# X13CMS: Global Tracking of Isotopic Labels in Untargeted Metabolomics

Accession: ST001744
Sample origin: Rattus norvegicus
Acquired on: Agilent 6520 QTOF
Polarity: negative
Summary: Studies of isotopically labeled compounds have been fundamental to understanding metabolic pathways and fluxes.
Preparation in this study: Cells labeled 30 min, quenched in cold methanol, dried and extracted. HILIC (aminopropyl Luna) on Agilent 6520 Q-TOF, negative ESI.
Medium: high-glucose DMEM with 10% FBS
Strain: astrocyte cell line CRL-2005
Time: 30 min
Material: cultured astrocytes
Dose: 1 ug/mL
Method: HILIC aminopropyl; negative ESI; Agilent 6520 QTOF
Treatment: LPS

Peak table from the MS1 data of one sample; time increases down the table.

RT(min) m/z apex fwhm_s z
4.70 221.076 2.8e3 11 -
4.72 476.316 3.1e3 26 -
4.73 457.271 3.0e3 23 -
4.75 353.210 3.3e3 32 -
4.77 201.036 1.0e4 80 -
4.77 297.240 3.9e3 49 -
4.78 213.069 3.1e3 13 -
4.83 480.265 6.1e3 26 -
4.83 225.074 5.2e3 9 -
4.83 154.019 2.4e3 22 -
4.84 265.126 2.7e3 10 -
4.86 257.064 4.2e3 65 -
4.86 165.018 3.2e3 55 -
4.88 382.108 2.5e3 8 -
4.91 449.191 6.5e3 23 -
4.91 294.096 2.5e3 16 -
4.92 218.032 3.1e3 52 -
4.92 397.078 2.5e3 24 -
4.94 464.325 9.9e3 35 -
4.94 72.018 6.3e3 84 -
4.94 429.221 5.3e3 27 -
4.95 95.010 1.1e4 24 -
4.95 171.026 6.4e3 76 -
4.95 273.062 4.6e3 52 -
4.95 249.159 4.4e3 32 -
4.95 477.302 3.8e3 17 -
4.97 202.068 2.8e3 12 -
4.99 478.293 2.9e3 44 -
5.00 216.034 7.5e3 68 -
5.00 239.195 4.3e3 19 -
5.00 183.026 3.8e3 52 -
5.00 325.168 3.6e3 28 -
5.00 504.346 3.4e3 38 -
5.02 43.019 5.4e3 81 -
5.02 371.057 3.2e3 11 -
5.02 212.081 2.7e3 23 -
5.05 144.037 9.7e3 87 -
5.05 291.071 7.6e3 55 -
5.05 421.138 2.8e3 10 -
5.05 465.325 2.4e3 9 -
